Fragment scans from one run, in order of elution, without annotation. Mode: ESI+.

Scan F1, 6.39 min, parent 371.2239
mz 353.146 intensity 100; mz 259.118 intensity 50; mz 354.153 intensity 27
mz 335.117 intensity 14; mz 217.163 intensity 9; mz 351.101 intensity 8
mz 260.154 intensity 8; mz 293.108 intensity 8; mz 296.179 intensity 7
mz 311.078 intensity 7; mz 317.152 intensity 6; mz 113.060 intensity 6
mz 325.160 intensity 6; mz 255.064 intensity 5; mz 267.076 intensity 5
mz 307.190 intensity 5; mz 265.052 intensity 5; mz 223.106 intensity 4
mz 209.096 intensity 4; mz 241.080 intensity 4; mz 279.089 intensity 4
mz 336.113 intensity 3

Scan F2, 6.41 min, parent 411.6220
mz 393.142 intensity 100; mz 394.145 intensity 33; mz 395.140 intensity 24
mz 369.132 intensity 16; mz 351.119 intensity 14; mz 375.098 intensity 10
mz 281.054 intensity 10; mz 349.166 intensity 10; mz 353.155 intensity 6
mz 367.084 intensity 5; mz 305.120 intensity 5; mz 307.150 intensity 5
mz 255.076 intensity 4; mz 339.130 intensity 4; mz 333.134 intensity 4
mz 263.104 intensity 4; mz 337.116 intensity 4; mz 365.081 intensity 4
mz 241.118 intensity 4; mz 377.113 intensity 4; mz 392.144 intensity 4
mz 243.145 intensity 3

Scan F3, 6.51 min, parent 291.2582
mz 273.063 intensity 100; mz 193.034 intensity 62; mz 123.068 intensity 47
mz 194.975 intensity 41; mz 213.030 intensity 17; mz 231.075 intensity 16
mz 169.010 intensity 15; mz 205.001 intensity 13; mz 274.064 intensity 12
mz 221.005 intensity 12; mz 245.078 intensity 11; mz 271.062 intensity 11
mz 167.034 intensity 10; mz 227.030 intensity 10; mz 255.081 intensity 10
mz 229.078 intensity 8; mz 189.019 intensity 7; mz 151.040 intensity 7
mz 249.088 intensity 6; mz 194.032 intensity 4; mz 247.048 intensity 4
mz 161.121 intensity 3

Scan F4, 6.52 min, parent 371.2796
mz 353.133 intensity 100; mz 259.072 intensity 22; mz 335.167 intensity 21
mz 351.269 intensity 19; mz 311.192 intensity 19; mz 354.179 intensity 18
mz 307.133 intensity 17; mz 217.148 intensity 17; mz 271.057 intensity 10
mz 297.195 intensity 9; mz 277.146 intensity 9; mz 309.116 intensity 9
mz 239.063 intensity 9; mz 310.061 intensity 8; mz 296.093 intensity 8
mz 293.053 intensity 8; mz 189.118 intensity 8; mz 313.085 intensity 7
mz 260.133 intensity 7; mz 352.138 intensity 7; mz 325.169 intensity 7
mz 267.202 intensity 6

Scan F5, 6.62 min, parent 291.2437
mz 273.051 intensity 100; mz 123.106 intensity 32; mz 229.068 intensity 25
mz 192.996 intensity 25; mz 195.030 intensity 22; mz 271.102 intensity 20
mz 249.076 intensity 16; mz 231.058 intensity 16; mz 263.182 intensity 15
mz 227.073 intensity 15; mz 221.020 intensity 13; mz 247.103 intensity 12
mz 245.008 intensity 10; mz 168.916 intensity 10; mz 213.021 intensity 9
mz 166.995 intensity 8; mz 151.049 intensity 7; mz 188.958 intensity 7
mz 276.109 intensity 6; mz 274.121 intensity 6; mz 205.017 intensity 5
mz 235.151 intensity 5

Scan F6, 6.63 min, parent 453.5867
mz 285.118 intensity 100; mz 435.159 intensity 49; mz 437.159 intensity 34
mz 395.113 intensity 27; mz 408.098 intensity 19; mz 377.132 intensity 19
mz 286.091 intensity 16; mz 267.103 intensity 16; mz 269.063 intensity 15
mz 436.125 intensity 15; mz 357.127 intensity 11; mz 379.132 intensity 9
mz 417.170 intensity 9; mz 303.046 intensity 9; mz 434.275 intensity 8
mz 409.041 intensity 7; mz 434.044 intensity 6; mz 336.994 intensity 6
mz 302.084 intensity 6; mz 393.087 intensity 6; mz 355.105 intensity 6
mz 268.060 intensity 5

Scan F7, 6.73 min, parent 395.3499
mz 377.148 intensity 100; mz 337.130 intensity 25; mz 359.187 intensity 25
mz 349.116 intensity 23; mz 335.208 intensity 22; mz 331.187 intensity 18
mz 378.141 intensity 15; mz 319.151 intensity 13; mz 291.138 intensity 13
mz 351.210 intensity 12; mz 376.232 intensity 11; mz 317.145 intensity 11
mz 241.117 intensity 10; mz 309.166 intensity 9; mz 243.085 intensity 9
mz 334.163 intensity 9; mz 263.125 intensity 8; mz 292.192 intensity 8
mz 338.185 intensity 8; mz 293.130 intensity 7; mz 333.141 intensity 6
mz 249.112 intensity 6

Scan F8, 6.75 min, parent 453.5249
mz 285.108 intensity 100; mz 435.180 intensity 48; mz 353.085 intensity 38
mz 395.078 intensity 32; mz 437.144 intensity 31; mz 295.061 intensity 29
mz 267.106 intensity 27; mz 434.168 intensity 23; mz 377.109 intensity 23
mz 436.065 intensity 21; mz 337.128 intensity 15; mz 311.104 intensity 13
mz 409.165 intensity 11; mz 296.014 intensity 11; mz 355.137 intensity 10
mz 286.141 intensity 7; mz 301.113 intensity 7; mz 373.189 intensity 7
mz 408.113 intensity 7; mz 321.108 intensity 7; mz 391.152 intensity 7
mz 284.010 intensity 6

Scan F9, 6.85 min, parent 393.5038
mz 378.080 intensity 100; mz 377.098 intensity 100; mz 293.097 intensity 65
mz 375.127 intensity 52; mz 376.109 intensity 35; mz 335.091 intensity 29
mz 333.133 intensity 23; mz 294.060 intensity 22; mz 307.123 intensity 21
mz 379.088 intensity 20; mz 349.168 intensity 17; mz 347.142 intensity 14
mz 292.160 intensity 14; mz 321.017 intensity 13; mz 357.109 intensity 10
mz 265.087 intensity 10; mz 237.044 intensity 10; mz 241.127 intensity 10
mz 334.148 intensity 10; mz 291.139 intensity 9; mz 322.152 intensity 7
mz 317.139 intensity 7

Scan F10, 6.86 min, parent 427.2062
mz 409.132 intensity 100; mz 407.176 intensity 97; mz 408.176 intensity 52
mz 381.143 intensity 42; mz 391.164 intensity 37; mz 367.149 intensity 30
mz 389.118 intensity 29; mz 345.161 intensity 28; mz 363.159 intensity 24
mz 410.118 intensity 22; mz 335.192 intensity 19; mz 399.096 intensity 18
mz 365.153 intensity 16; mz 255.126 intensity 14; mz 369.163 intensity 13
mz 269.102 intensity 13; mz 327.178 intensity 13; mz 291.126 intensity 12
mz 351.150 intensity 12; mz 373.177 intensity 12; mz 245.058 intensity 12
mz 353.100 intensity 12

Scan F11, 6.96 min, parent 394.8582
mz 377.179 intensity 100; mz 349.162 intensity 49; mz 378.113 intensity 37
mz 255.132 intensity 32; mz 335.125 intensity 29; mz 333.140 intensity 26
mz 291.130 intensity 25; mz 243.124 intensity 23; mz 359.139 intensity 23
mz 375.160 intensity 23; mz 293.108 intensity 22; mz 331.143 intensity 21
mz 337.161 intensity 20; mz 319.118 intensity 20; mz 311.175 intensity 15
mz 301.117 intensity 14; mz 297.130 intensity 14; mz 289.122 intensity 12
mz 265.110 intensity 12; mz 237.085 intensity 11; mz 241.105 intensity 10
mz 225.161 intensity 9

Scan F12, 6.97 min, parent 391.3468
mz 373.141 intensity 100; mz 376.074 intensity 71; mz 345.114 intensity 52
mz 378.099 intensity 50; mz 293.078 intensity 44; mz 331.159 intensity 41
mz 271.074 intensity 33; mz 363.183 intensity 26; mz 349.103 intensity 25
mz 329.143 intensity 24; mz 355.161 intensity 23; mz 303.182 intensity 18
mz 265.089 intensity 17; mz 327.115 intensity 14; mz 333.161 intensity 13
mz 313.154 intensity 13; mz 307.141 intensity 13; mz 377.044 intensity 11
mz 374.219 intensity 11; mz 347.215 intensity 11; mz 337.094 intensity 10
mz 344.281 intensity 10

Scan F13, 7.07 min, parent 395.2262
mz 377.181 intensity 100; mz 349.197 intensity 55; mz 337.123 intensity 39
mz 359.153 intensity 34; mz 375.129 intensity 34; mz 335.178 intensity 28
mz 333.146 intensity 24; mz 331.186 intensity 24; mz 243.122 intensity 23
mz 378.165 intensity 22; mz 293.109 intensity 19; mz 307.122 intensity 18
mz 350.123 intensity 17; mz 305.162 intensity 14; mz 317.107 intensity 14
mz 353.112 intensity 13; mz 255.089 intensity 13; mz 289.169 intensity 13
mz 351.157 intensity 12; mz 291.127 intensity 12; mz 300.067 intensity 12
mz 376.097 intensity 11

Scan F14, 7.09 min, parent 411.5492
mz 393.144 intensity 100; mz 394.112 intensity 32; mz 375.197 intensity 29
mz 395.150 intensity 27; mz 392.205 intensity 23; mz 227.128 intensity 16
mz 351.125 intensity 16; mz 297.102 intensity 16; mz 349.143 intensity 15
mz 353.170 intensity 15; mz 241.131 intensity 13; mz 244.080 intensity 13
mz 365.180 intensity 13; mz 333.142 intensity 13; mz 271.093 intensity 12
mz 357.189 intensity 11; mz 277.188 intensity 11; mz 243.086 intensity 10
mz 305.148 intensity 10; mz 335.145 intensity 10; mz 291.164 intensity 9
mz 367.146 intensity 9

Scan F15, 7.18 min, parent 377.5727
mz 359.145 intensity 100; mz 331.180 intensity 68; mz 341.163 intensity 21
mz 319.181 intensity 20; mz 360.152 intensity 18; mz 332.158 intensity 18
mz 317.132 intensity 13; mz 333.193 intensity 12; mz 349.235 intensity 7
mz 299.161 intensity 6; mz 335.150 intensity 6; mz 283.204 intensity 6
mz 342.224 intensity 5; mz 313.138 intensity 5; mz 318.170 intensity 4
mz 225.086 intensity 4; mz 223.095 intensity 4; mz 316.101 intensity 4
mz 241.128 intensity 4; mz 263.102 intensity 3; mz 334.199 intensity 3
mz 261.093 intensity 3

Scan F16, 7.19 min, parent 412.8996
mz 395.168 intensity 100; mz 377.150 intensity 65; mz 393.134 intensity 34
mz 333.199 intensity 32; mz 367.176 intensity 24; mz 243.111 intensity 17
mz 351.174 intensity 16; mz 359.161 intensity 14; mz 219.055 intensity 14
mz 337.123 intensity 13; mz 335.170 intensity 13; mz 349.159 intensity 11
mz 355.163 intensity 11; mz 394.173 intensity 11; mz 291.195 intensity 10
mz 353.182 intensity 10; mz 375.137 intensity 9; mz 365.231 intensity 9
mz 311.160 intensity 8; mz 331.171 intensity 8; mz 396.129 intensity 7
mz 309.142 intensity 7

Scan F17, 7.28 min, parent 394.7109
mz 375.172 intensity 100; mz 347.174 intensity 30; mz 376.153 intensity 27
mz 357.137 intensity 23; mz 377.136 intensity 16; mz 333.195 intensity 16
mz 287.177 intensity 12; mz 329.185 intensity 8; mz 315.189 intensity 7
mz 331.190 intensity 7; mz 348.183 intensity 6; mz 281.147 intensity 5
mz 351.171 intensity 5; mz 349.171 intensity 5; mz 358.104 intensity 5
mz 334.162 intensity 4; mz 317.180 intensity 4; mz 279.160 intensity 4
mz 335.169 intensity 3; mz 289.190 intensity 3; mz 305.159 intensity 3
mz 365.179 intensity 3

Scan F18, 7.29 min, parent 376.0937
mz 357.160 intensity 100; mz 329.178 intensity 70; mz 347.176 intensity 61
mz 315.168 intensity 45; mz 331.171 intensity 33; mz 359.155 intensity 31
mz 358.166 intensity 23; mz 333.153 intensity 23; mz 317.192 intensity 20
mz 277.135 intensity 15; mz 316.180 intensity 15; mz 253.066 intensity 15
mz 330.169 intensity 15; mz 348.214 intensity 14; mz 287.149 intensity 13
mz 341.163 intensity 12; mz 273.156 intensity 12; mz 263.040 intensity 11
mz 303.216 intensity 9; mz 313.136 intensity 9; mz 339.136 intensity 9
mz 301.145 intensity 8

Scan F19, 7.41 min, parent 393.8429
mz 375.119 intensity 100; mz 377.134 intensity 39; mz 347.153 intensity 39
mz 243.095 intensity 35; mz 349.177 intensity 33; mz 376.152 intensity 26
mz 359.105 intensity 21; mz 331.193 intensity 21; mz 241.129 intensity 19
mz 333.124 intensity 18; mz 335.142 intensity 18; mz 357.141 intensity 17
mz 291.163 intensity 16; mz 329.177 intensity 14; mz 315.113 intensity 14
mz 263.147 intensity 13; mz 307.224 intensity 12; mz 277.138 intensity 12
mz 334.121 intensity 12; mz 317.148 intensity 11; mz 281.138 intensity 11
mz 337.127 intensity 11

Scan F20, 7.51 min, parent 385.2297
mz 367.208 intensity 100; mz 349.211 intensity 29; mz 365.179 intensity 26
mz 368.251 intensity 24; mz 339.198 intensity 17; mz 337.154 intensity 13
mz 255.169 intensity 10; mz 340.223 intensity 8; mz 231.121 intensity 8
mz 215.140 intensity 8; mz 366.188 intensity 7; mz 350.226 intensity 7
mz 325.183 intensity 7; mz 309.206 intensity 6; mz 193.190 intensity 6
mz 321.209 intensity 6; mz 185.120 intensity 6; mz 326.221 intensity 6
mz 348.198 intensity 5; mz 243.127 intensity 5; mz 279.132 intensity 5
mz 245.169 intensity 5

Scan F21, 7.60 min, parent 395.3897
mz 377.154 intensity 100; mz 349.159 intensity 55; mz 243.094 intensity 53
mz 331.189 intensity 45; mz 335.200 intensity 33; mz 378.168 intensity 32
mz 359.144 intensity 29; mz 307.199 intensity 28; mz 291.154 intensity 27
mz 317.193 intensity 26; mz 289.171 intensity 25; mz 263.157 intensity 18
mz 255.171 intensity 16; mz 253.127 intensity 15; mz 277.129 intensity 15
mz 251.111 intensity 13; mz 275.168 intensity 13; mz 239.167 intensity 12
mz 313.125 intensity 12; mz 319.174 intensity 12; mz 237.119 intensity 12
mz 305.216 intensity 11

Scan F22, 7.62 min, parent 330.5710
mz 284.256 intensity 100; mz 266.218 intensity 45; mz 312.224 intensity 38
mz 285.261 intensity 18; mz 313.183 intensity 10; mz 267.264 intensity 9
mz 241.221 intensity 5; mz 259.166 intensity 4; mz 294.196 intensity 3
mz 314.182 intensity 3; mz 268.237 intensity 2; mz 239.175 intensity 2
mz 311.212 intensity 2

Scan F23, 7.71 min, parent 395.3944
mz 377.158 intensity 100; mz 243.115 intensity 67; mz 349.188 intensity 65
mz 331.173 intensity 57; mz 335.174 intensity 52; mz 291.136 intensity 50
mz 359.126 intensity 41; mz 307.166 intensity 35; mz 293.116 intensity 33
mz 378.211 intensity 33; mz 289.184 intensity 23; mz 239.140 intensity 23
mz 317.124 intensity 22; mz 337.134 intensity 21; mz 279.222 intensity 21
mz 249.150 intensity 20; mz 225.124 intensity 20; mz 281.167 intensity 18
mz 253.175 intensity 18; mz 241.141 intensity 17; mz 275.187 intensity 17
mz 255.142 intensity 17

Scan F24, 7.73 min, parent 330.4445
mz 284.229 intensity 100; mz 313.129 intensity 66; mz 266.240 intensity 57
mz 275.131 intensity 43; mz 303.142 intensity 36; mz 312.265 intensity 36
mz 261.095 intensity 29; mz 259.069 intensity 20; mz 285.136 intensity 19
mz 311.215 intensity 17; mz 273.124 intensity 10; mz 267.228 intensity 10
mz 288.052 intensity 8; mz 268.153 intensity 8; mz 274.163 intensity 8
mz 269.053 intensity 7; mz 287.165 intensity 6; mz 302.141 intensity 6
mz 280.272 intensity 6; mz 245.144 intensity 5; mz 316.190 intensity 5
mz 314.140 intensity 5

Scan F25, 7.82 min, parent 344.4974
mz 326.252 intensity 100; mz 240.176 intensity 81; mz 298.235 intensity 58
mz 280.269 intensity 42; mz 241.200 intensity 38; mz 327.210 intensity 30
mz 281.236 intensity 11; mz 282.317 intensity 10; mz 291.218 intensity 6
mz 309.207 intensity 6; mz 245.133 intensity 5; mz 283.155 intensity 5
mz 328.110 intensity 4; mz 286.989 intensity 4; mz 213.053 intensity 4
mz 322.147 intensity 3; mz 239.063 intensity 3; mz 317.241 intensity 3
mz 325.132 intensity 3; mz 310.385 intensity 3; mz 242.244 intensity 3
mz 299.061 intensity 2

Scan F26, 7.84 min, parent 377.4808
mz 359.164 intensity 100; mz 331.169 intensity 82; mz 335.189 intensity 35
mz 349.181 intensity 30; mz 317.176 intensity 28; mz 225.137 intensity 26
mz 332.186 intensity 20; mz 341.157 intensity 18; mz 319.135 intensity 16
mz 333.136 intensity 15; mz 360.185 intensity 15; mz 255.100 intensity 13
mz 239.139 intensity 12; mz 261.139 intensity 10; mz 275.125 intensity 10
mz 279.182 intensity 10; mz 303.168 intensity 9; mz 289.166 intensity 9
mz 313.168 intensity 9; mz 291.162 intensity 8; mz 318.140 intensity 8
mz 263.150 intensity 8

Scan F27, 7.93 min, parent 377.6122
mz 331.153 intensity 100; mz 359.164 intensity 91; mz 341.133 intensity 27
mz 317.164 intensity 24; mz 360.200 intensity 24; mz 332.184 intensity 20
mz 335.137 intensity 20; mz 349.167 intensity 18; mz 275.148 intensity 17
mz 261.092 intensity 14; mz 333.181 intensity 13; mz 291.177 intensity 13
mz 303.169 intensity 12; mz 313.234 intensity 11; mz 319.218 intensity 10
mz 318.192 intensity 9; mz 225.088 intensity 9; mz 255.121 intensity 9
mz 361.230 intensity 9; mz 239.080 intensity 8; mz 299.129 intensity 7
mz 300.170 intensity 6

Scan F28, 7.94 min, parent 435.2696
mz 391.184 intensity 100; mz 392.172 intensity 28; mz 373.168 intensity 16
mz 417.186 intensity 13; mz 389.176 intensity 6; mz 418.132 intensity 5
mz 374.286 intensity 4; mz 393.204 intensity 3; mz 375.222 intensity 3
mz 419.148 intensity 3

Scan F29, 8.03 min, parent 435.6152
mz 375.214 intensity 100; mz 391.175 intensity 43; mz 419.175 intensity 31
mz 417.149 intensity 21; mz 392.182 intensity 12; mz 418.141 intensity 5
mz 374.171 intensity 3; mz 373.185 intensity 3; mz 393.207 intensity 2
mz 389.206 intensity 2; mz 419.867 intensity 2

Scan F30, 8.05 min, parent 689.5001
mz 687.318 intensity 100; mz 411.203 intensity 33; mz 369.119 intensity 31
mz 672.274 intensity 20; mz 409.163 intensity 15; mz 341.224 intensity 13
mz 670.245 intensity 12; mz 220.052 intensity 12; mz 671.196 intensity 10
mz 393.244 intensity 9; mz 373.192 intensity 8; mz 423.194 intensity 7
mz 671.996 intensity 7; mz 656.180 intensity 6; mz 412.283 intensity 6
mz 654.186 intensity 6; mz 407.202 intensity 6; mz 440.146 intensity 5
mz 652.152 intensity 5; mz 255.047 intensity 5; mz 512.199 intensity 5
mz 342.079 intensity 5

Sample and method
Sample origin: Fungi
MS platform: amaZon X
Preparation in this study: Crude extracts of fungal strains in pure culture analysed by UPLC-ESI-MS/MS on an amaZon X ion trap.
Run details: material: crude extract of pure fungal culture; method: UPLC-ESI-MS/MS, amaZon X; setting: root endosphere isolate
Project: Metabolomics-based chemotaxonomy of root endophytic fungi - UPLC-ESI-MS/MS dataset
